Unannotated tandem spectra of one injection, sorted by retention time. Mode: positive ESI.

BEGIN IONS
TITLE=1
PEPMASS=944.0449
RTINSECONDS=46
351.1202 9
383.0934 67
410.7915 55
426.9231 9
609.1072 64
616.7141 67
628.9813 59
636.8112 48
648.6826 57
691.9196 95
698.9413 57
705.4169 9
711.1633 17
717.9084 41
722.1484 50
740.4561 93
743.8445 100
749.9357 79
830.6021 74
832.0997 67
929.9318 55
941.0033 43
END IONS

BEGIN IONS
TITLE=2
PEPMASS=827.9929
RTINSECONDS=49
185.9596 30
198.8936 31
228.0753 27
236.9631 31
250.9173 26
261.9427 54
262.8873 23
263.9079 37
321.1177 33
420.7943 25
570.9586 44
581.9094 23
581.9670 23
584.9280 26
624.8013 26
657.9762 32
659.2274 33
670.0319 23
702.7930 30
733.9566 29
785.0694 33
825.9636 100
END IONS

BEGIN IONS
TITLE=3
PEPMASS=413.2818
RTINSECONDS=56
196.1305 28
214.0640 37
260.8456 16
263.2101 16
277.8696 22
279.1848 57
281.9514 52
284.8762 37
293.1750 45
325.2391 62
338.1923 39
388.2291 51
398.2286 53
399.0392 38
411.3401 100
411.4012 52
END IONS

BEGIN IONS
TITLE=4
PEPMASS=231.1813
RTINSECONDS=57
113.9625 31
116.0775 25
118.0865 23
122.9952 30
128.0477 26
133.1095 29
142.9819 26
143.1033 25
153.0524 25
158.9629 24
170.0906 56
183.1120 71
188.0960 25
190.0415 31
193.1265 23
196.0552 25
197.0094 24
211.1217 25
213.9213 27
229.0827 24
229.1177 100
229.1564 49
END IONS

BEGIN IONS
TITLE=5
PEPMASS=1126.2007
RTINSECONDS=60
156.0781 58
190.0031 34
205.1003 100
206.0946 37
207.1359 27
384.0992 32
505.1590 35
526.0481 44
665.8657 40
742.9007 34
847.0980 33
873.1273 36
900.3682 39
922.9423 29
922.9889 32
947.8472 44
957.5336 31
981.7752 39
985.0577 34
1079.1289 37
1099.6349 45
1123.9203 34
END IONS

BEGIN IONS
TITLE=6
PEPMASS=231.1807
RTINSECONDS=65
95.0460 46
113.9646 33
116.0689 35
118.0931 44
119.0899 46
144.9566 33
145.1076 44
146.0512 43
168.9712 35
170.9585 48
183.1159 91
185.0028 42
185.1653 38
190.9726 35
191.9750 45
195.9521 51
207.9613 37
211.1072 35
229.1224 34
229.1601 42
229.2158 34
231.1824 100
END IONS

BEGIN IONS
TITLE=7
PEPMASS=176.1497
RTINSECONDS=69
110.0055 50
114.9651 23
115.0740 41
140.9332 10
143.1079 47
155.0306 39
157.0890 35
158.1308 48
158.9627 100
168.9659 20
168.9840 14
END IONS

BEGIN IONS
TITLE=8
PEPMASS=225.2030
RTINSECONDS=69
98.9974 84
117.9372 69
139.9733 42
143.1174 95
159.0832 48
167.1085 58
170.1137 61
179.0451 68
182.1070 34
182.9582 68
183.0939 52
183.9728 66
186.9648 58
191.1430 65
195.1227 79
197.0622 100
200.9785 61
204.9875 81
207.0471 65
223.0600 94
223.0956 100
223.1372 68
END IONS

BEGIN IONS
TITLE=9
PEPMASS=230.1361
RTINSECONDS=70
103.0355 40
115.0292 95
118.0929 29
119.0832 32
122.9669 37
128.9454 48
144.0713 42
146.1376 65
153.0940 69
154.9909 40
160.9889 45
161.9625 74
183.1096 100
185.1597 40
187.1717 63
189.9535 63
190.9615 79
199.8882 16
208.1221 81
228.1322 48
228.2705 73
END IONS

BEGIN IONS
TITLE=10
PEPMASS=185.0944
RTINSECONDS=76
114.9609 60
118.9422 41
123.0420 42
125.0590 42
125.9932 56
126.9555 43
130.9508 44
136.0482 44
137.1343 58
141.9618 46
145.9309 100
146.0728 25
156.0805 51
160.9738 53
167.1034 48
183.1031 47
END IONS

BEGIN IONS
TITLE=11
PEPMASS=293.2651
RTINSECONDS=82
114.1176 11
123.0465 12
128.0251 14
133.0612 9
139.0375 37
142.1218 10
147.0413 12
160.1332 100
160.1645 13
161.0623 10
161.1411 20
162.9722 8
164.1684 2
177.0405 9
181.0854 17
181.1337 11
190.0634 8
207.0700 14
235.9104 13
254.8667 11
273.2085 11
275.2649 9
END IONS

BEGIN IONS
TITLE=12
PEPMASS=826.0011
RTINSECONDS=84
91.9614 100
154.9787 30
180.8927 75
232.9639 91
313.9827 38
330.0550 64
350.8352 62
575.8477 41
590.8773 73
590.9257 61
621.9938 48
626.9021 62
637.8566 66
672.8422 48
689.9950 62
716.5232 95
735.1107 48
739.7960 54
766.2311 45
777.3212 55
809.3079 9
END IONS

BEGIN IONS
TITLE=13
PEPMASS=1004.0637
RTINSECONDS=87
180.9353 24
258.8500 13
449.0191 17
458.8002 17
531.1996 21
622.7579 16
622.8373 13
642.8919 17
685.7458 8
702.8187 15
704.5872 21
772.7112 12
789.7201 17
792.8774 20
898.7381 13
910.1871 17
943.9912 100
944.9799 57
946.0217 15
949.3603 17
END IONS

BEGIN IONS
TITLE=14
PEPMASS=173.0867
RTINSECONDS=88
113.9347 82
122.0968 71
127.0746 100
137.0178 86
154.1374 86
165.9811 61
END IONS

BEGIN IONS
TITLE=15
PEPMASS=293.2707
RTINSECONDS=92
102.0944 9
111.0579 12
118.1081 14
123.0401 12
127.1036 9
139.0461 12
142.8582 12
144.0093 10
160.1346 100
161.1371 17
165.0595 17
166.0838 12
166.9980 13
201.0802 13
207.0671 13
236.8772 11
249.0702 11
254.0730 10
255.1241 9
261.0770 9
273.2117 18
291.0830 12
END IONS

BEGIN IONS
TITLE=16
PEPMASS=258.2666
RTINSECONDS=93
83.9128 41
103.0760 75
120.9670 59
151.0084 89
169.0850 79
195.2062 52
197.0791 64
210.0474 70
220.2189 100
225.1515 61
END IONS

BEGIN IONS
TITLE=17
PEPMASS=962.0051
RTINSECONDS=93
203.0519 15
471.3490 6
477.4910 8
504.9264 8
509.0129 10
679.4916 7
762.0283 10
764.9591 16
770.9040 11
806.3836 13
839.1240 10
845.3151 15
868.8517 10
869.9490 6
915.4969 18
922.0115 14
932.9995 10
944.1442 13
957.9402 8
958.0141 11
958.5069 11
959.9604 100
END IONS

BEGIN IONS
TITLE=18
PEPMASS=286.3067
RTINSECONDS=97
109.1015 35
123.9997 73
139.0402 69
163.9517 33
174.9785 69
198.8992 100
204.8965 67
225.1126 63
231.2025 42
243.0673 87
249.1455 73
266.2632 94
271.1564 27
276.7856 85
END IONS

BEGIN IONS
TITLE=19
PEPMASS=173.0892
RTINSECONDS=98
109.9764 54
110.0118 60
115.0357 100
125.8816 60
125.9642 67
126.9466 44
128.9862 53
130.0075 46
130.9691 45
131.9479 47
134.0709 39
136.9410 36
141.9178 43
144.9877 61
146.1161 49
151.0328 60
151.0500 59
155.0307 53
155.0728 66
155.1026 36
155.9688 49
171.1433 32
END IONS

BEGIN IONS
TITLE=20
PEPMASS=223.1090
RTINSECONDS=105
85.0598 50
87.9564 74
116.9733 80
140.0088 56
146.9931 69
154.9663 96
155.0902 82
161.0068 83
162.1223 96
178.1251 35
182.9531 59
182.9891 93
183.0645 78
183.9919 83
189.0579 98
204.0912 78
205.0219 78
205.0476 67
207.0615 44
209.1543 19
221.0822 72
221.1206 100
END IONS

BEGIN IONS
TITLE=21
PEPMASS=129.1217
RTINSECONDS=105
95.5200 84
127.0363 100
END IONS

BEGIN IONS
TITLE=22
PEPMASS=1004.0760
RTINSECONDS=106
240.0610 20
457.0376 18
465.1223 22
495.9739 17
572.7383 18
588.9199 20
633.1309 19
699.0522 26
752.3578 34
804.9095 26
814.6667 23
827.8348 22
849.0512 19
851.2155 20
858.9609 22
860.5422 23
938.3320 26
943.9913 100
944.1443 16
944.9880 34
945.0923 16
970.3729 15
END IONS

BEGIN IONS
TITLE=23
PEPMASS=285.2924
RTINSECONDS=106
98.1045 51
112.0269 43
116.9647 30
117.9330 37
135.1144 54
137.1367 44
139.0356 37
156.1005 44
166.9878 33
223.1018 42
224.0986 40
225.1097 38
227.2076 32
241.0301 42
242.9247 38
249.1205 31
253.1508 36
265.0276 48
266.0004 45
269.1351 34
283.1101 44
283.1539 100
END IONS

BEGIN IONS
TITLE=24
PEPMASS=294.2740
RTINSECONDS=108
102.0944 29
120.0806 22
135.0820 24
139.0439 30
142.1254 45
145.9574 30
160.1345 100
161.1380 20
166.0894 33
167.0572 23
168.1237 22
187.0820 28
192.9440 27
205.1701 22
215.0228 21
235.7667 23
237.0273 23
251.0055 34
263.0615 21
275.2252 23
277.0672 22
277.9192 21
END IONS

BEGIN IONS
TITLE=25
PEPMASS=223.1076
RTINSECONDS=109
77.9153 69
99.0787 82
133.0842 92
133.8797 80
141.9592 80
144.0213 45
148.1123 94
179.1838 92
183.0941 75
198.9638 69
202.0805 100
213.0838 75
221.0792 45
END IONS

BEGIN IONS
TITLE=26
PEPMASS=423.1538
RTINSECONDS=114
123.0420 100
139.0392 57
152.9513 46
153.0202 49
163.1525 54
172.1391 61
181.0505 43
181.0800 62
192.0852 48
223.0889 47
225.1096 46
232.0717 40
250.9455 41
268.0652 62
270.9205 42
274.0840 40
283.1018 58
291.0887 73
341.2363 53
347.0211 47
399.0507 43
407.3181 59
END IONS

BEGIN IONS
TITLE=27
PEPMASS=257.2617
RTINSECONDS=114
114.0516 88
131.0487 63
135.9948 11
137.1506 33
163.8268 89
181.1684 100
187.9785 19
211.0406 77
219.0156 54
219.2159 51
229.0108 75
237.2081 53
239.1460 68
239.2075 61
240.1194 68
241.1413 53
249.8056 63
END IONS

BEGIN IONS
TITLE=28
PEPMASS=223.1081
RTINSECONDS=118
79.1020 63
94.0282 70
120.0125 100
123.0818 19
141.9558 78
157.8309 56
159.1286 54
160.9512 93
165.0954 91
179.0400 80
180.9142 70
182.9784 80
188.0442 70
205.0789 93
207.0583 70
221.0814 69
END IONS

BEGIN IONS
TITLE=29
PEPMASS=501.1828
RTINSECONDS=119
159.9554 43
169.0643 77
215.0316 46
239.1491 70
241.1073 75
245.0446 63
262.0425 57
265.7408 61
295.0553 75
299.1440 75
317.0261 100
353.0004 64
378.4493 11
381.2340 52
384.2084 66
385.8641 82
394.0932 46
424.0294 82
441.3022 64
494.0566 41
499.3433 30
END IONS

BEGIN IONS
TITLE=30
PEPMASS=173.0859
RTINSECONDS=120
114.0304 27
116.0946 50
130.9668 55
153.0301 100
154.8201 18
END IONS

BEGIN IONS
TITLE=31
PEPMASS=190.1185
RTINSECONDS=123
105.9649 24
110.9762 19
142.0933 18
142.9581 6
144.1035 100
144.1311 6
145.0668 20
145.1027 26
149.9680 22
150.1609 6
153.0994 30
171.0990 19
172.0974 18
187.9213 11
END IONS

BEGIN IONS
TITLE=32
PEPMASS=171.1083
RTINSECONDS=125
109.0621 69
111.0101 73
111.0496 45
116.9302 52
125.0568 47
130.0370 63
141.0633 96
142.0554 51
142.9795 57
144.1001 47
169.0479 100
169.1187 28
END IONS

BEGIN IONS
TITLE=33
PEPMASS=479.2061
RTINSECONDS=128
109.0372 48
158.0859 46
173.0962 58
178.0640 61
182.0550 100
185.0831 82
186.0817 48
193.0551 51
195.0700 52
197.0763 47
209.0794 48
217.0733 50
251.1190 47
263.0925 67
267.2612 48
275.0932 49
299.1208 46
300.1120 49
311.1145 50
323.0784 50
331.1478 56
410.1225 54
END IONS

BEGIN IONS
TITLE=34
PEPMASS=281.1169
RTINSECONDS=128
95.0343 65
125.0568 70
133.0888 72
135.0427 81
143.0152 76
149.0243 67
156.9744 83
169.0565 63
177.1676 74
192.9993 72
214.0502 61
216.1186 59
217.1554 52
221.0733 56
221.1147 85
233.0672 83
261.0320 83
263.0809 81
265.1377 72
269.0894 74
279.1547 74
279.2079 100
END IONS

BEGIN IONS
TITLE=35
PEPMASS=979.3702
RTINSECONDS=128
135.0034 20
189.0935 28
241.0827 32
319.2198 26
411.1185 24
415.3175 42
501.1540 100
502.1547 52
503.1349 34
503.2019 30
532.9261 25
532.9950 25
620.1440 50
649.1138 37
741.2420 23
742.1417 27
745.1699 23
748.8467 30
749.1571 26
867.2109 24
921.9996 24
931.1586 30
END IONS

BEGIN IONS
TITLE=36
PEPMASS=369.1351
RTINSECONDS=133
128.0724 67
137.0528 48
139.9922 67
147.0751 64
163.8906 59
167.0701 100
173.9954 33
216.0630 81
222.9799 88
223.1018 66
240.1535 64
253.9177 47
261.1124 69
264.9758 50
275.0718 9
307.2279 78
315.0521 43
322.1598 64
325.1815 52
325.2067 48
334.1385 47
367.1785 69
END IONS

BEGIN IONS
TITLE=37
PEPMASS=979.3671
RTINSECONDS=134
170.0490 23
185.0873 24
229.0561 19
368.9284 22
378.0469 20
411.1468 19
453.0642 22
471.1028 19
501.1569 100
502.1633 51
529.0512 19
533.8637 25
546.1042 25
624.9753 21
683.0030 20
763.6279 23
834.0014 26
843.0082 26
865.9741 26
870.6477 21
879.3009 19
896.6700 30
END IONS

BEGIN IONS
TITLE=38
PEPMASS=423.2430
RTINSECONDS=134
131.0830 73
167.1138 44
173.0883 49
187.0902 81
244.1234 64
265.1313 60
283.0584 52
289.0664 48
327.0791 56
340.1970 48
354.2279 47
360.4046 45
364.1621 47
365.1399 67
370.2023 67
377.2386 51
383.1076 78
404.3196 56
405.0785 55
421.2148 51
421.2516 71
423.2441 100
END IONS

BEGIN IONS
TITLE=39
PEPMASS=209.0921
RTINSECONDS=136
147.9671 49
149.9636 76
151.1185 80
152.0447 100
153.0499 70
153.0869 75
164.0767 27
165.0315 46
165.0852 61
170.9768 71
175.1024 88
189.1292 46
190.9603 66
194.0985 22
END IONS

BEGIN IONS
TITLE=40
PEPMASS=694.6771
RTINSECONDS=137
152.0496 71
156.9521 66
187.8778 84
251.1255 68
274.1172 68
289.0767 65
323.1430 89
334.1387 81
337.1574 66
342.1526 74
368.2027 71
419.1836 66
478.2091 69
494.9731 77
498.1393 65
499.1480 71
541.1398 81
547.5704 73
602.3198 66
629.4962 100
691.2505 69
692.3079 66
END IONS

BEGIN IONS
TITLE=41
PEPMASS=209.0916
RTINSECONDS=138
99.0470 100
110.0389 73
112.9851 67
143.0152 56
164.1072 89
177.0590 59
179.0346 56
199.0339 67
END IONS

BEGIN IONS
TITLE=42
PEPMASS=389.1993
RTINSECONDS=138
78.0330 84
105.0655 86
111.0432 93
113.1354 100
123.0707 72
131.0465 83
135.0704 81
143.0033 60
149.0267 60
160.0486 60
194.0346 72
207.0585 55
213.1099 47
214.0493 48
239.0322 78
270.1938 88
275.9388 66
280.7529 83
281.1031 81
353.7261 78
370.2137 59
387.2289 59
END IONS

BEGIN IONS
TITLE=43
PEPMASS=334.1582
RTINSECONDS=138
77.9133 22
118.0647 23
129.1082 20
131.0260 20
137.0585 24
138.0704 21
139.0754 27
143.0675 28
143.8875 24
155.0331 19
167.0715 100
168.0773 29
170.0645 25
188.0709 48
189.0751 32
193.0960 24
205.0975 26
205.1244 25
210.8441 31
261.0544 27
293.1747 21
312.0568 27
END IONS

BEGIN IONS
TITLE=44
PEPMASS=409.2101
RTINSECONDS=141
175.0679 73
183.0644 70
183.1128 93
207.0527 63
211.0724 65
218.0418 87
230.0691 100
241.1381 80
255.2670 70
260.1420 73
310.1717 58
329.1985 82
335.0920 87
351.1295 65
351.1780 60
352.0774 65
357.0461 88
361.1604 80
363.1827 72
394.9389 72
406.1020 68
406.2424 82
END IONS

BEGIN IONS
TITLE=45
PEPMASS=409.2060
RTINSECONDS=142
151.0792 46
171.1223 53
175.0784 57
176.0672 35
192.2313 39
193.1485 60
199.0984 42
201.1507 41
211.0637 47
235.1375 37
245.1348 43
250.7374 54
270.8647 49
286.1704 36
317.1464 52
319.0453 37
336.9414 47
346.0356 64
347.1026 39
394.2233 63
406.6676 53
407.1854 100
END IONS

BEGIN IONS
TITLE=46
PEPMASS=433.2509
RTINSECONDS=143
151.0913 93
156.0729 100
168.0641 88
190.0631 80
203.0687 63
209.0791 89
217.1580 57
243.0732 96
273.0962 63
273.1357 75
274.1134 73
280.0794 88
284.1236 66
288.2004 66
290.1700 64
302.1346 55
314.9527 64
326.0392 59
338.0087 57
371.2286 71
375.0497 71
389.1346 71
END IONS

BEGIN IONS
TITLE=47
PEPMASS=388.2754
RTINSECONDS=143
130.0345 13
133.0840 16
155.0627 14
163.0380 14
177.1120 15
193.0819 13
200.1442 12
201.1161 13
206.9752 15
209.1539 13
219.0625 13
245.0754 14
262.2258 12
266.1688 12
271.2511 13
313.3126 12
324.9478 13
327.1649 13
328.1937 17
363.1179 16
371.2281 100
386.2249 22
END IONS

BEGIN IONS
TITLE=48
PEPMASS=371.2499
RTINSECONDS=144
123.1235 49
133.0863 100
151.0424 48
177.1064 54
211.1173 63
213.1038 62
237.1496 43
273.1488 50
283.1685 54
309.1384 43
313.0978 32
322.9098 30
326.0824 56
327.0929 50
333.1928 44
333.7052 55
335.1536 65
336.2037 40
343.1023 29
355.2806 51
369.2107 66
371.2516 60
END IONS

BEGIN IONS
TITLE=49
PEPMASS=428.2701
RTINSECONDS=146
127.1102 24
141.1057 19
150.0463 19
190.0606 25
230.1563 31
237.1161 24
238.9644 25
241.1412 22
261.1351 30
297.1405 24
303.0320 31
323.1748 21
337.1936 29
366.9966 25
388.3933 32
407.2779 28
411.2204 100
412.2245 59
413.2232 31
420.8756 36
425.2225 20
426.2737 23
END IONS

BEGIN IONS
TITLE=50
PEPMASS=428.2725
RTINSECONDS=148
81.9862 11
96.0829 9
110.0661 9
177.1120 17
179.1385 13
185.8782 10
192.0687 10
193.0867 12
241.1321 10
241.1630 11
244.1016 10
246.1361 11
291.1645 9
310.1439 12
333.0699 10
406.3109 10
411.2223 100
411.4051 10
412.2263 30
422.8911 11
426.1384 14
426.2809 9
END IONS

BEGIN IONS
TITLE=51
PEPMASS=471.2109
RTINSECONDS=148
110.0724 45
158.0209 43
205.1131 43
208.0276 49
231.0089 43
233.0642 46
267.1213 54
283.1169 100
283.1505 49
287.1376 46
297.0790 42
298.0814 67
305.1699 41
319.0456 48
370.2023 46
411.9946 42
423.2349 50
454.8408 54
455.2493 47
456.7526 46
469.1594 55
469.3950 46
END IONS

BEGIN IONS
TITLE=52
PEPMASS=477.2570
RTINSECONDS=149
94.9626 70
117.0681 77
134.0686 75
140.0677 81
143.1224 81
207.0301 88
221.0320 81
231.0333 95
255.0670 72
259.7861 75
267.1280 77
290.1841 98
307.1235 82
321.1107 93
380.2131 91
382.0819 75
401.0612 100
425.2108 91
442.8717 98
443.1314 74
470.2181 79
473.8976 75
END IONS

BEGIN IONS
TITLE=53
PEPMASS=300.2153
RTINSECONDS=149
100.9935 65
123.1150 53
139.0404 69
145.0933 64
153.0943 55
180.1789 45
193.1356 61
239.2355 56
240.2411 77
242.9589 64
250.1582 84
254.0637 66
257.2455 100
258.2552 55
259.0681 62
259.2476 48
260.9550 51
265.1217 55
273.1725 69
285.1141 64
285.1237 52
297.8343 81
END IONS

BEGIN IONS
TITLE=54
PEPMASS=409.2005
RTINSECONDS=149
106.0306 35
127.0406 35
141.0704 50
171.8705 43
191.0748 47
209.0709 31
209.0940 49
226.0633 40
237.1286 37
239.1216 45
239.1555 52
240.9716 60
249.1646 31
268.0900 41
301.0644 37
314.1416 33
316.1730 44
348.8924 39
357.2346 31
378.0858 38
382.1947 44
407.1967 100
END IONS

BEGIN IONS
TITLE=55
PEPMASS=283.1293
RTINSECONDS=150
108.9749 36
116.9949 40
131.0010 29
161.1331 33
168.9661 43
182.8169 33
192.9745 27
211.1044 29
213.0810 38
216.8126 34
217.1086 28
221.1089 33
226.1112 30
231.1422 33
239.0693 36
241.0982 32
242.0261 31
249.1520 35
265.1330 40
266.1531 44
281.1398 100
281.1801 32
END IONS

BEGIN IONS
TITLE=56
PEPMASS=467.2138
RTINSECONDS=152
127.0902 56
133.1026 56
141.1035 57
181.0641 68
188.0715 69
199.9982 53
208.0995 57
209.0882 100
219.0659 68
267.1507 56
281.0800 57
283.1590 58
290.2858 65
299.0994 82
305.0866 50
310.0669 50
322.1028 57
325.0381 65
358.6879 50
389.3631 57
429.0438 56
449.0450 79
END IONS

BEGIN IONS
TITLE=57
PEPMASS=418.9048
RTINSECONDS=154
76.9347 55
95.9834 39
221.0727 82
237.1346 73
245.1383 41
254.1904 40
266.1659 37
268.0890 37
311.1926 55
334.1566 39
343.2023 48
381.1136 43
384.2045 43
385.6991 53
391.1516 42
408.2144 48
409.1920 41
411.7118 37
412.8877 50
413.2196 100
413.4580 46
416.2598 62
END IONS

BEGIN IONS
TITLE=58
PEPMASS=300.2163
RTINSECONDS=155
102.0897 34
110.0598 34
119.0463 34
120.0647 37
157.0690 40
159.0757 35
173.1000 32
180.1439 34
193.1394 80
196.1107 34
203.1049 31
209.0936 32
217.1259 32
227.1057 32
235.0307 31
240.1286 35
241.1226 33
242.1187 32
245.1165 100
257.1399 32
259.2472 32
298.1306 44
END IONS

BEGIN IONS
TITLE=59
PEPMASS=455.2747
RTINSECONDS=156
88.9726 43
131.0737 39
131.0920 52
155.0826 43
173.0751 38
227.1114 43
243.1851 45
251.1156 38
254.1363 38
321.2600 44
350.1978 45
383.1167 57
410.2592 44
423.2304 47
435.7760 39
439.0182 40
439.5354 38
448.7030 45
449.2216 44
451.6797 42
453.1655 45
453.2000 100
END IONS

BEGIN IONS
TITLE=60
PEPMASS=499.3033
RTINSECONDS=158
103.0537 32
122.0374 31
125.0723 35
137.0597 32
138.0634 33
147.0460 44
156.0879 37
165.0670 32
167.0699 32
182.0748 32
183.0805 35
196.0968 35
213.1214 42
239.1520 32
242.0939 34
255.1335 38
271.0959 100
283.1553 46
285.1177 33
411.2246 33
445.1564 38
496.1331 44
END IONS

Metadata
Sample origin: Homo sapiens
Instrument: maXis
Preparation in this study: Moist swabs (50% ethanol), extracted in ethanol-water (1:1); reverse-phase C18 LC, ESI positive, Bruker maXis Impact MS/MS.
Clinical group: healthy
Extract: ethanol-water (1:1)
Method: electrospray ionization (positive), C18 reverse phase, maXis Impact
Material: skin swab
Dataset: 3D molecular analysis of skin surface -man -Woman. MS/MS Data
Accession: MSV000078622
